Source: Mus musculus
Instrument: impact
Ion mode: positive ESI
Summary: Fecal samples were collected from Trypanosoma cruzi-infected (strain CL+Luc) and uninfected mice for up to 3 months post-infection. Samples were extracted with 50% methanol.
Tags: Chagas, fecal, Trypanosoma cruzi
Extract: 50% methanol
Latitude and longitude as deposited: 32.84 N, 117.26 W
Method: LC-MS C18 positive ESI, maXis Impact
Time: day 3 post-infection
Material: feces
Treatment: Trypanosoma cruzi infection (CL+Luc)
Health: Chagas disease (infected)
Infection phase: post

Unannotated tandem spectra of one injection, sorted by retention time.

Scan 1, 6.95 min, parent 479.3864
mass_to_charge <- c(425.345, 231.141, 205.125, 203.111, 191.111, 184.078, 177.095, 166.098, 165.096, 149.101, 125.005, 123.122, 109.107, 104.112)
intensity <- c(126, 161, 176, 83, 132, 202, 116, 112, 1000, 104, 106, 74, 78, 152)

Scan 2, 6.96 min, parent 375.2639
mass_to_charge <- c(355.221, 337.208, 205.124, 191.111, 177.094, 165.093, 163.080, 152.084, 151.080, 149.065, 137.064, 123.049, 121.105, 95.092)
intensity <- c(60, 112, 93, 127, 57, 51, 167, 115, 1000, 96, 46, 91, 51, 49)

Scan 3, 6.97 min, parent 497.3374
mass_to_charge <- c(495.310, 165.095)
intensity <- c(1000, 25)

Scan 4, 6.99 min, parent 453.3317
mass_to_charge <- c(361.273, 205.126, 191.113, 177.097, 165.096, 159.122, 149.139, 137.064, 135.121, 123.122, 123.046, 119.091, 115.041, 95.090)
intensity <- c(200, 351, 177, 196, 1000, 163, 195, 631, 262, 235, 185, 312, 680, 180)

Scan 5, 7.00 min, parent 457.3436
mass_to_charge <- c(455.282, 454.323, 231.143, 205.124, 203.112, 191.111, 165.096, 153.133, 151.081, 147.119, 135.120, 121.106, 109.106, 95.092)
intensity <- c(219, 210, 123, 148, 173, 172, 1000, 99, 221, 109, 259, 161, 132, 127)

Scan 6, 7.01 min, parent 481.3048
mass_to_charge <- c(425.342, 318.253, 317.248, 231.144, 205.127, 203.109, 191.111, 187.041, 184.077, 166.099, 165.095, 149.099, 104.112, 95.092)
intensity <- c(114, 230, 1000, 139, 263, 106, 125, 540, 218, 114, 810, 105, 107, 115)

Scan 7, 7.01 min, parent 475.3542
mass_to_charge <- c(231.141, 217.126, 205.127, 203.112, 191.111, 177.096, 166.098, 165.095, 161.136, 153.132, 149.100, 147.122, 135.122, 109.106)
intensity <- c(134, 80, 221, 94, 76, 74, 109, 1000, 75, 124, 96, 80, 176, 120)

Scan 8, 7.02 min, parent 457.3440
mass_to_charge <- c(455.280, 454.306, 205.127, 191.109, 166.100, 165.095, 159.122, 151.080, 149.100, 147.122, 145.107, 135.121, 133.106, 95.091)
intensity <- c(235, 130, 229, 144, 184, 1000, 125, 345, 135, 131, 122, 221, 180, 152)

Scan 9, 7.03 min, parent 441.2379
mass_to_charge <- c(205.126, 173.137, 166.099, 165.096, 159.121, 149.136, 147.121, 137.099, 135.119, 133.105, 121.104, 109.107, 95.093, 93.076)
intensity <- c(256, 128, 139, 1000, 157, 130, 129, 131, 158, 148, 140, 167, 140, 123)

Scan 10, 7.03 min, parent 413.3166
mass_to_charge <- c(397.309, 191.111, 177.095, 163.079, 161.136, 149.103, 138.070, 137.064, 135.122, 133.108, 123.121, 123.049, 109.106, 95.089)
intensity <- c(89, 254, 657, 222, 102, 70, 103, 1000, 142, 108, 89, 97, 159, 96)

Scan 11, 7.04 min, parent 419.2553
mass_to_charge <- c(263.131, 237.116, 235.100, 231.105, 219.104, 198.088, 197.085, 195.105, 191.075, 182.061, 181.090, 123.122, 109.107, 95.092)
intensity <- c(86, 102, 147, 139, 111, 139, 1000, 122, 82, 81, 102, 102, 85, 106)

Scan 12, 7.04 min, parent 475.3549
mass_to_charge <- c(231.143, 205.125, 203.111, 177.095, 166.098, 165.096, 149.100, 147.121, 135.121, 133.107, 123.122, 109.106, 107.089, 95.091)
intensity <- c(106, 161, 79, 61, 82, 1000, 70, 64, 102, 63, 53, 65, 56, 58)

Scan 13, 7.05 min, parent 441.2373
mass_to_charge <- c(257.080, 231.142, 205.128, 203.108, 191.109, 189.097, 166.098, 165.096, 151.080, 135.121, 121.105, 109.106, 107.092, 95.089)
intensity <- c(107, 128, 165, 139, 102, 145, 133, 1000, 139, 128, 108, 106, 117, 127)

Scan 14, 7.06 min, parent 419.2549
mass_to_charge <- c(237.115, 235.100, 231.106, 219.106, 205.093, 198.087, 197.085, 195.105, 181.090, 147.122, 133.105, 123.122, 109.106, 95.091)
intensity <- c(82, 154, 124, 76, 79, 103, 1000, 99, 90, 93, 108, 150, 78, 107)

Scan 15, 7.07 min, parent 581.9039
mass_to_charge <- c(579.427, 579.383, 579.321, 549.367, 548.856, 548.357, 259.139, 201.101, 147.121, 141.022, 133.092, 131.075, 117.095, 103.079)
intensity <- c(101, 107, 97, 184, 765, 842, 98, 133, 98, 151, 140, 1000, 219, 202)

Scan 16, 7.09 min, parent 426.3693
mass_to_charge <- c(371.293, 367.286, 191.107, 165.095, 159.122, 151.079, 149.137, 144.106, 135.122, 133.106, 121.107, 109.105, 95.091, 85.034)
intensity <- c(214, 136, 152, 210, 142, 329, 149, 207, 215, 116, 106, 152, 127, 1000)

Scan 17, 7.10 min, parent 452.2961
mass_to_charge <- c(180.038, 165.095, 162.026, 149.139, 138.026, 135.122, 123.122, 121.105, 120.999, 120.016, 109.105, 107.092, 95.090, 81.076)
intensity <- c(110, 94, 1000, 101, 515, 108, 130, 166, 160, 245, 166, 96, 218, 103)

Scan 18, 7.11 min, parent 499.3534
mass_to_charge <- c(497.326, 496.819, 496.316, 451.274, 433.261)
intensity <- c(1000, 30, 86, 133, 60)

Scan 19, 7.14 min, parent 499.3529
mass_to_charge <- c(497.326, 497.243, 496.815, 496.314, 460.309, 451.274, 433.268, 415.250, 175.141, 109.107)
intensity <- c(1000, 36, 67, 162, 24, 166, 104, 36, 21, 21)

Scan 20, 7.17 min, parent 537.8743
mass_to_charge <- c(535.312, 511.848, 511.340, 477.270, 419.217, 389.251, 361.185, 184.078, 175.136, 117.096, 108.091, 103.045, 87.050, 81.078)
intensity <- c(1000, 329, 439, 582, 464, 418, 807, 554, 668, 622, 418, 632, 550, 379)

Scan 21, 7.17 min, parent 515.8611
mass_to_charge <- c(514.322, 514.261, 513.355, 513.321, 513.271, 489.330, 433.240, 375.195, 175.136, 161.081, 157.127, 117.096, 103.044, 99.086)
intensity <- c(498, 645, 931, 1000, 212, 249, 283, 346, 517, 195, 203, 571, 268, 377)

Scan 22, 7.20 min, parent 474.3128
mass_to_charge <- c(438.791, 438.293, 259.139, 231.140, 205.126, 203.112, 201.099, 194.109, 191.114, 165.096, 161.137, 159.120, 131.078, 119.092)
intensity <- c(374, 634, 113, 102, 254, 152, 190, 102, 139, 1000, 111, 194, 142, 101)

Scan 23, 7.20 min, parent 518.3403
mass_to_charge <- c(516.372, 516.345, 515.372, 515.271, 491.284, 489.832, 489.328, 433.243, 421.307, 375.205, 184.077, 175.142, 117.095, 109.106)
intensity <- c(776, 697, 1000, 772, 539, 583, 476, 531, 378, 378, 563, 591, 835, 386)

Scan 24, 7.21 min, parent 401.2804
mass_to_charge <- c(205.125, 195.143, 191.110, 189.095, 177.133, 177.097, 152.084, 151.080, 149.136, 147.121, 135.120, 123.087, 107.088, 95.091)
intensity <- c(82, 36, 257, 42, 29, 53, 117, 1000, 34, 30, 73, 36, 24, 36)

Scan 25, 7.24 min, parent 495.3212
mass_to_charge <- c(493.294, 477.311, 467.313, 331.172, 165.097, 161.135, 157.109, 155.016, 117.096, 116.076, 107.092, 98.990, 87.051, 86.102)
intensity <- c(806, 461, 492, 284, 548, 228, 252, 979, 500, 1000, 358, 330, 252, 345)

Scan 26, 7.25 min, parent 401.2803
mass_to_charge <- c(205.127, 192.114, 191.111, 177.134, 177.096, 176.089, 152.084, 151.080, 147.122, 135.121, 135.090, 123.123, 123.086, 109.107)
intensity <- c(146, 56, 396, 28, 100, 33, 106, 1000, 34, 66, 28, 28, 30, 38)

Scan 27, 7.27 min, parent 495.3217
mass_to_charge <- c(493.304, 467.313, 447.254, 165.095, 155.015, 117.096, 109.106, 98.990)
intensity <- c(402, 191, 199, 378, 1000, 249, 145, 229)

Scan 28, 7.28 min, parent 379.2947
mass_to_charge <- c(361.276, 333.281, 151.081, 149.067, 137.064, 124.054, 123.049)
intensity <- c(244, 76, 56, 58, 147, 90, 1000)

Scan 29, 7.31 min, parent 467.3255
mass_to_charge <- c(465.301, 318.254, 317.249, 295.170, 205.127, 194.131, 193.123, 191.111, 172.054, 167.113, 152.084, 151.080)
intensity <- c(111, 168, 1000, 22, 25, 80, 43, 21, 21, 20, 32, 85)

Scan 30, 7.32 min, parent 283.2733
mass_to_charge <- c(163.153, 149.137, 139.116, 135.122, 121.106, 109.106, 107.091, 97.106, 97.070, 95.091, 93.075, 83.092, 81.076, 69.077)
intensity <- c(357, 707, 397, 1000, 922, 382, 759, 550, 485, 754, 753, 745, 462, 517)

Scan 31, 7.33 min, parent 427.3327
mass_to_charge <- c(357.234, 339.224, 205.126, 203.110, 192.114, 191.110, 177.095, 165.096, 152.083, 151.080, 135.122, 123.121, 123.085, 109.107)
intensity <- c(39, 67, 111, 26, 39, 244, 60, 58, 98, 1000, 46, 32, 30, 29)

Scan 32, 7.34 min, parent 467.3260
mass_to_charge <- c(465.299, 381.246, 318.251, 317.248, 313.180, 261.186, 205.122, 194.132, 193.121, 191.110, 173.063, 167.112, 151.079, 106.067)
intensity <- c(302, 30, 126, 1000, 27, 31, 23, 68, 36, 35, 28, 28, 106, 32)

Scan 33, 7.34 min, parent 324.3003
mass_to_charge <- c(307.269, 306.283, 147.122, 133.105, 121.106, 119.090, 109.107, 107.091, 105.075, 95.091, 93.075, 83.092, 81.076, 67.061)
intensity <- c(423, 987, 211, 335, 260, 198, 549, 236, 205, 1000, 259, 208, 710, 241)

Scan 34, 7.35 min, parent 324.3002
mass_to_charge <- c(307.269, 306.282, 133.107, 121.106, 119.090, 109.106, 107.091, 105.076, 95.091, 93.076, 91.060, 81.076, 67.061, 62.068)
intensity <- c(279, 625, 210, 199, 214, 551, 254, 201, 1000, 243, 167, 648, 248, 198)

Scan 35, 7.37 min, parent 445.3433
mass_to_charge <- c(231.143, 205.124, 197.086, 192.115, 191.112, 177.095, 165.096, 152.083, 151.080, 147.121, 135.121, 123.086, 121.106, 95.091)
intensity <- c(41, 103, 96, 40, 247, 77, 74, 105, 1000, 39, 92, 46, 51, 46)

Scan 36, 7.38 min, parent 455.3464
mass_to_charge <- c(453.262, 189.095, 165.094, 159.123, 151.080, 147.121, 135.121, 131.092, 123.051, 115.041, 109.104, 107.092, 105.074, 91.060)
intensity <- c(143, 93, 212, 116, 112, 137, 87, 96, 87, 1000, 110, 86, 88, 86)

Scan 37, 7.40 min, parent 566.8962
mass_to_charge <- c(540.360, 535.311, 477.271, 389.255, 361.185, 331.215, 291.218, 175.136, 166.098, 165.095, 117.096, 108.090, 103.044, 87.049)
intensity <- c(379, 249, 237, 325, 356, 219, 190, 590, 201, 1000, 899, 263, 496, 289)

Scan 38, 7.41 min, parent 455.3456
mass_to_charge <- c(453.265, 363.289, 201.166, 189.167, 187.152, 175.152, 165.095, 149.139, 147.121, 135.120, 123.122, 115.042, 109.108, 93.075)
intensity <- c(363, 318, 213, 203, 188, 302, 535, 170, 316, 168, 195, 1000, 244, 253)

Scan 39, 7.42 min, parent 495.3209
mass_to_charge <- c(493.294, 492.277, 461.282, 447.300, 327.179, 313.201, 155.015, 147.124, 131.076, 109.105, 98.988)
intensity <- c(1000, 167, 182, 197, 184, 260, 589, 212, 987, 225, 203)

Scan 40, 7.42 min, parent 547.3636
mass_to_charge <- c(518.843, 511.842, 491.280, 487.275, 433.244, 389.255, 375.206, 313.205, 236.079, 184.078, 175.141, 117.096, 103.043, 87.051)
intensity <- c(444, 263, 444, 283, 561, 277, 536, 263, 526, 713, 265, 1000, 686, 251)

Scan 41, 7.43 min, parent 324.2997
mass_to_charge <- c(310.320, 306.285, 187.230, 186.224, 184.211, 133.109, 109.105, 107.091, 105.077, 95.091, 93.076, 83.092, 81.076, 79.061)
intensity <- c(98, 281, 176, 1000, 231, 87, 291, 142, 97, 532, 115, 123, 179, 197)

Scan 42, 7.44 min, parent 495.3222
mass_to_charge <- c(493.296, 492.283, 477.331, 327.184, 165.091, 155.015, 131.076, 109.106, 98.989)
intensity <- c(1000, 116, 141, 101, 105, 283, 453, 100, 108)

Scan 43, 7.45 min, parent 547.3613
mass_to_charge <- c(519.340, 518.347, 492.284, 491.282, 487.280, 433.237, 376.207, 375.201, 236.078, 184.079, 157.125, 131.075, 117.097, 103.043)
intensity <- c(193, 204, 114, 155, 169, 220, 116, 298, 348, 1000, 165, 201, 292, 125)

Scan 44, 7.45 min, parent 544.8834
mass_to_charge <- c(543.370, 519.347, 518.851, 518.348, 491.276, 433.244, 389.254, 375.205, 313.207, 291.218, 175.137, 117.094, 103.045, 91.058)
intensity <- c(849, 422, 341, 539, 415, 628, 430, 791, 453, 345, 1000, 678, 597, 341)

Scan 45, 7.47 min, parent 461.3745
mass_to_charge <- c(443.352, 205.126, 191.109, 177.096, 166.098, 165.095, 151.080, 149.100, 147.122, 137.101, 135.122, 123.121, 119.093, 109.106)
intensity <- c(71, 92, 107, 115, 113, 1000, 124, 53, 50, 45, 46, 58, 45, 81)

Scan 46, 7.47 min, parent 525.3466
mass_to_charge <- c(505.302, 496.333, 447.261, 389.217, 354.304, 353.300, 341.309, 331.176, 185.082, 184.078, 125.004, 117.095, 104.111, 99.084)
intensity <- c(81, 198, 111, 153, 72, 68, 277, 62, 59, 1000, 136, 68, 231, 69)

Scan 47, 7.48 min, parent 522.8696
mass_to_charge <- c(506.299, 505.298, 496.329, 479.274, 447.264, 389.220, 353.311, 341.310, 258.115, 233.184, 184.076, 125.006, 117.095, 104.114)
intensity <- c(64, 81, 78, 72, 123, 117, 80, 102, 73, 64, 1000, 63, 137, 238)

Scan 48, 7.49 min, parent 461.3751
mass_to_charge <- c(443.354, 219.145, 205.126, 191.110, 177.095, 166.098, 165.096, 163.117, 151.082, 149.102, 147.120, 135.122, 109.105, 81.076)
intensity <- c(39, 34, 162, 80, 86, 125, 1000, 50, 67, 88, 36, 35, 49, 51)

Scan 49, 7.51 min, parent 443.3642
mass_to_charge <- c(205.127, 201.168, 191.110, 175.154, 165.095, 163.153, 161.137, 151.079, 147.121, 135.121, 123.123, 119.092, 109.107, 95.091)
intensity <- c(143, 138, 128, 99, 1000, 157, 183, 372, 171, 123, 106, 112, 111, 204)

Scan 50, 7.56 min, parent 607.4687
mass_to_charge <- c(605.873, 605.374, 569.356, 338.240, 337.237, 306.080, 293.212, 263.165, 207.107, 175.138, 166.097, 165.095, 131.076, 117.095)
intensity <- c(99, 258, 69, 82, 395, 46, 63, 45, 50, 45, 53, 1000, 121, 143)

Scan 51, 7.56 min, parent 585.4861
mass_to_charge <- c(583.861, 583.356, 547.350, 297.246, 280.239, 279.235, 261.225, 253.220, 135.122, 131.076, 123.122, 117.095, 109.105, 95.091)
intensity <- c(224, 463, 132, 193, 244, 1000, 190, 150, 131, 281, 127, 100, 139, 132)

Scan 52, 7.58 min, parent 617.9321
mass_to_charge <- c(591.389, 579.330, 540.002, 405.210, 389.248, 233.180, 175.137, 157.127, 157.106, 131.075, 117.096, 115.081, 103.044, 99.085)
intensity <- c(166, 225, 223, 223, 169, 302, 618, 182, 174, 413, 1000, 172, 372, 266)

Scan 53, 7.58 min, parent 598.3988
mass_to_charge <- c(593.341, 569.371, 562.372, 457.327, 419.232, 175.138, 157.126, 131.074, 123.048, 117.097, 108.092, 103.043, 99.086, 87.050)
intensity <- c(200, 248, 302, 229, 263, 355, 248, 202, 242, 1000, 197, 301, 240, 369)

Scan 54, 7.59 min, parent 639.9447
mass_to_charge <- c(636.932, 636.420, 613.406, 565.325, 507.281, 449.240, 391.201, 291.224, 233.180, 175.137, 165.095, 157.111, 117.096, 103.044)
intensity <- c(230, 541, 178, 268, 171, 170, 189, 184, 274, 674, 548, 202, 1000, 278)

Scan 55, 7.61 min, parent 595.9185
mass_to_charge <- c(593.352, 535.315, 477.269, 457.334, 419.226, 361.185, 313.202, 233.177, 175.137, 157.126, 147.071, 117.096, 103.044, 99.085)
intensity <- c(234, 280, 323, 218, 272, 275, 259, 283, 564, 265, 216, 1000, 516, 256)

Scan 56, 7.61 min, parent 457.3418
mass_to_charge <- c(455.269, 321.276, 205.127, 203.107, 166.097, 165.096, 165.070, 159.121, 151.081, 149.131, 147.121, 133.106, 109.106, 107.092)
intensity <- c(55, 88, 62, 54, 121, 1000, 54, 74, 117, 53, 65, 60, 135, 66)

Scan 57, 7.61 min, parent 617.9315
mass_to_charge <- c(616.343, 591.898, 591.388, 579.334, 540.008, 463.252, 405.215, 249.138, 233.177, 191.095, 175.138, 157.128, 117.096, 103.045)
intensity <- c(267, 389, 360, 293, 455, 333, 259, 281, 312, 265, 432, 291, 1000, 392)

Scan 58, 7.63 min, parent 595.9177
mass_to_charge <- c(593.354, 569.380, 535.311, 477.269, 419.228, 361.185, 313.204, 233.181, 175.136, 157.126, 117.096, 115.080, 103.044, 99.086)
intensity <- c(518, 468, 704, 443, 456, 568, 441, 596, 746, 343, 1000, 295, 782, 435)

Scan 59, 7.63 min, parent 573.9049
mass_to_charge <- c(549.331, 547.362, 491.280, 433.243, 375.198, 317.158, 313.202, 276.068, 175.137, 157.125, 117.095, 103.043, 99.085, 87.049)
intensity <- c(313, 441, 312, 427, 481, 278, 294, 399, 966, 303, 1000, 573, 275, 265)

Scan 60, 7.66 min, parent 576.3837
mass_to_charge <- c(549.326, 547.373, 491.283, 433.240, 389.252, 375.203, 313.204, 276.069, 233.180, 214.085, 175.137, 157.108, 117.096, 103.045)
intensity <- c(365, 454, 422, 762, 463, 550, 424, 943, 363, 286, 1000, 356, 852, 674)

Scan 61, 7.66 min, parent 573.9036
mass_to_charge <- c(549.322, 547.363, 491.293, 433.241, 375.198, 313.205, 276.069, 255.162, 233.181, 175.138, 117.096, 103.045, 99.087, 87.050)
intensity <- c(385, 577, 497, 678, 466, 353, 733, 284, 356, 717, 1000, 464, 399, 317)

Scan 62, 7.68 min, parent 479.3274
mass_to_charge <- c(461.306, 396.261, 395.257, 341.308, 315.232, 231.137, 205.124, 189.169, 187.041, 179.073, 166.097, 165.096, 149.137, 121.109)
intensity <- c(102, 262, 1000, 77, 194, 74, 117, 73, 294, 76, 87, 503, 77, 73)

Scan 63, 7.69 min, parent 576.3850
mass_to_charge <- c(573.357, 547.866, 433.244, 375.197, 317.158, 313.204, 255.159, 175.137, 157.105, 131.074, 117.096, 108.091, 103.043, 87.050)
intensity <- c(407, 438, 545, 331, 300, 386, 393, 776, 421, 376, 1000, 341, 403, 610)

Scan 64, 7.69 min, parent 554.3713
mass_to_charge <- c(551.349, 525.857, 525.358, 505.299, 331.173, 313.202, 233.178, 175.137, 157.128, 117.095, 117.061, 115.082, 108.094, 99.085)
intensity <- c(284, 522, 1000, 247, 239, 289, 247, 562, 344, 803, 305, 286, 257, 234)

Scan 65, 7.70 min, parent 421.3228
mass_to_charge <- c(205.125, 189.170, 177.094, 166.099, 165.096, 159.122, 147.122, 145.106, 137.102, 133.106, 121.107, 109.106, 107.090, 95.090)
intensity <- c(205, 77, 113, 139, 1000, 88, 100, 106, 129, 99, 90, 77, 92, 106)

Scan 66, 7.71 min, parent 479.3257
mass_to_charge <- c(461.297, 397.261, 396.261, 395.257, 328.202, 327.193, 326.190, 269.193, 205.125, 187.040, 166.099, 165.095, 109.108, 81.077)
intensity <- c(140, 76, 385, 1000, 252, 603, 89, 82, 88, 75, 127, 364, 80, 80)

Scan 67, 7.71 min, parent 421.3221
mass_to_charge <- c(205.126, 201.166, 177.096, 173.138, 166.098, 165.095, 159.120, 147.123, 145.104, 137.066, 135.119, 133.107, 119.091, 105.076)
intensity <- c(113, 71, 110, 68, 60, 1000, 77, 116, 116, 64, 104, 92, 73, 59)

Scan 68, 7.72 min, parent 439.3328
mass_to_charge <- c(205.127, 203.182, 191.110, 177.095, 166.099, 165.095, 147.122, 135.122, 133.106, 123.048, 121.106, 119.090, 109.106, 107.091)
intensity <- c(319, 200, 142, 193, 139, 1000, 279, 283, 198, 224, 215, 229, 290, 255)

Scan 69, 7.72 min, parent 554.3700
mass_to_charge <- c(526.352, 525.851, 525.354, 505.324, 487.310, 447.254, 389.246, 389.218, 331.173, 175.135, 117.097, 117.060, 115.079)
intensity <- c(394, 572, 1000, 283, 289, 450, 413, 448, 232, 425, 796, 465, 264)

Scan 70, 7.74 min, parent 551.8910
mass_to_charge <- c(549.346, 525.849, 525.364, 505.303, 447.252, 389.217, 371.244, 255.159, 175.139, 157.108, 117.095, 117.060, 115.081)
intensity <- c(214, 325, 630, 375, 467, 339, 231, 250, 547, 278, 1000, 422, 239)

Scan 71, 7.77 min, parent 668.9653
mass_to_charge <- c(665.944, 665.445, 565.317, 449.234, 391.191, 313.200, 233.177, 186.129, 175.137, 157.126, 131.077, 117.095, 103.044, 99.085)
intensity <- c(276, 479, 211, 195, 189, 184, 327, 240, 883, 271, 187, 1000, 338, 207)

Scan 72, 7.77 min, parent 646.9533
mass_to_charge <- c(644.438, 643.458, 620.909, 620.412, 613.403, 233.178, 175.136, 131.075, 117.096, 115.079, 108.093, 103.044, 99.085, 87.051)
intensity <- c(101, 139, 117, 135, 104, 509, 669, 335, 1000, 153, 192, 209, 294, 215)

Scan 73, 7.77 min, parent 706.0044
mass_to_charge <- c(704.437, 357.281, 291.221, 279.232, 233.178, 230.161, 229.158, 186.129, 177.118, 175.139, 144.081, 133.092, 117.095, 108.091)
intensity <- c(338, 286, 216, 219, 315, 179, 1000, 267, 194, 798, 172, 254, 836, 345)

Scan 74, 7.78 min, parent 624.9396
mass_to_charge <- c(623.032, 622.029, 621.408, 540.012, 477.987, 419.226, 233.179, 175.136, 165.095, 131.074, 117.095, 115.081, 103.044, 87.049)
intensity <- c(170, 1000, 35, 94, 48, 35, 57, 92, 38, 66, 213, 49, 45, 36)

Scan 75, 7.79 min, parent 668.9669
mass_to_charge <- c(665.940, 665.443, 623.359, 348.290, 333.152, 313.201, 233.179, 175.137, 137.111, 117.095, 115.081, 103.045, 99.086, 87.049)
intensity <- c(193, 412, 210, 406, 201, 167, 278, 923, 160, 1000, 200, 339, 276, 171)

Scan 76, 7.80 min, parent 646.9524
mass_to_charge <- c(643.426, 463.252, 233.178, 186.129, 175.138, 157.128, 157.108, 137.111, 117.096, 115.080, 108.090, 103.044, 99.085, 87.050)
intensity <- c(328, 274, 284, 260, 747, 258, 218, 221, 1000, 237, 218, 277, 242, 246)

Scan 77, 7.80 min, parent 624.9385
mass_to_charge <- c(623.032, 622.029, 593.354, 558.021, 540.009, 535.314, 477.993, 477.266, 419.230, 361.189, 233.178, 175.138, 117.096, 99.087)
intensity <- c(199, 1000, 67, 44, 121, 77, 56, 46, 63, 64, 86, 220, 181, 60)

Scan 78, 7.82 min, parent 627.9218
mass_to_charge <- c(598.900, 593.352, 535.315, 477.270, 419.228, 361.185, 313.199, 233.179, 175.137, 157.126, 117.096, 108.093, 103.043, 87.049)
intensity <- c(230, 420, 353, 322, 573, 296, 238, 240, 457, 316, 1000, 243, 374, 247)

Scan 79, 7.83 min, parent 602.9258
mass_to_charge <- c(549.332, 491.287, 371.247, 233.179, 175.137, 165.094, 157.129, 117.095, 115.079, 108.092, 103.044, 99.086, 87.050, 59.057)
intensity <- c(184, 197, 194, 336, 771, 337, 320, 1000, 208, 274, 333, 374, 250, 174)

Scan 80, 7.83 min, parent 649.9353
mass_to_charge <- c(637.369, 620.410, 579.332, 521.290, 471.379, 463.253, 405.216, 347.174, 233.179, 186.127, 175.139, 157.107, 117.095, 103.045)
intensity <- c(494, 456, 528, 509, 1000, 540, 502, 452, 478, 392, 706, 458, 928, 456)

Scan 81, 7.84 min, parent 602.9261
mass_to_charge <- c(576.390, 549.327, 491.283, 433.244, 389.252, 313.201, 233.179, 175.137, 165.095, 157.124, 117.096, 108.092, 103.044, 87.049)
intensity <- c(242, 223, 289, 237, 167, 176, 197, 572, 1000, 222, 906, 191, 315, 280)

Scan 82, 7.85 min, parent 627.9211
mass_to_charge <- c(598.400, 594.357, 593.354, 535.313, 477.267, 419.229, 389.255, 361.185, 331.212, 233.177, 175.138, 117.096, 103.044, 99.085)
intensity <- c(240, 235, 542, 469, 307, 349, 364, 423, 240, 394, 800, 1000, 558, 305)

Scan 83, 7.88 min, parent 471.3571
mass_to_charge <- c(322.282, 321.279, 165.093, 152.083, 151.080, 137.138, 121.107)
intensity <- c(152, 1000, 150, 126, 206, 85, 131)

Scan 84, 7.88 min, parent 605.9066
mass_to_charge <- c(603.411, 576.390, 549.327, 491.285, 433.244, 375.201, 313.202, 233.182, 175.139, 166.099, 165.095, 157.106, 117.097, 103.045)
intensity <- c(157, 276, 233, 207, 157, 221, 184, 165, 217, 146, 1000, 141, 504, 177)

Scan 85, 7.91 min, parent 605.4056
mass_to_charge <- c(603.388, 549.334, 491.285, 447.294, 433.245, 389.249, 375.200, 277.220, 175.139, 165.095, 117.095, 103.044, 99.084)
intensity <- c(497, 315, 304, 239, 371, 255, 416, 177, 394, 1000, 452, 289, 217)

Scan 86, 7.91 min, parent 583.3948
mass_to_charge <- c(555.381, 554.881, 554.376, 505.305, 447.264, 389.215, 273.132, 233.179, 175.134, 117.096, 117.060, 115.078, 99.087, 87.049)
intensity <- c(192, 282, 519, 291, 558, 442, 231, 366, 424, 1000, 264, 172, 174, 178)

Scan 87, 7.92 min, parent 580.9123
mass_to_charge <- c(563.344, 554.871, 554.374, 505.308, 447.256, 389.218, 331.217, 233.178, 175.139, 157.127, 117.096, 117.060, 99.086, 87.051)
intensity <- c(215, 336, 299, 332, 275, 338, 267, 217, 664, 325, 1000, 165, 220, 275)

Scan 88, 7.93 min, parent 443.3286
mass_to_charge <- c(237.190, 205.126, 191.109, 177.095, 165.095, 161.136, 152.084, 151.079, 149.099, 147.121, 123.122, 123.084, 121.107, 95.088)
intensity <- c(32, 175, 309, 91, 52, 31, 111, 1000, 45, 35, 52, 33, 30, 43)

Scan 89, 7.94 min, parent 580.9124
mass_to_charge <- c(563.352, 554.870, 554.367, 505.296, 447.268, 389.254, 389.213, 331.208, 331.172, 175.140, 157.124, 117.095, 117.058, 99.086)
intensity <- c(523, 480, 864, 1000, 638, 434, 423, 455, 480, 979, 480, 799, 462, 527)

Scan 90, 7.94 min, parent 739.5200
mass_to_charge <- c(737.986, 737.485, 477.368, 460.362, 459.361, 364.290, 346.275, 263.142, 261.164, 233.170, 120.085, 117.095, 116.076, 86.102)
intensity <- c(835, 1000, 150, 290, 959, 181, 204, 895, 182, 255, 674, 196, 528, 580)

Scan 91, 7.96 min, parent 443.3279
mass_to_charge <- c(443.328, 206.132, 205.125, 192.115, 191.111, 190.094, 177.093, 175.155, 165.096, 152.083, 151.080, 121.105, 107.093, 95.091)
intensity <- c(70, 42, 302, 45, 484, 56, 103, 44, 168, 110, 1000, 47, 46, 87)
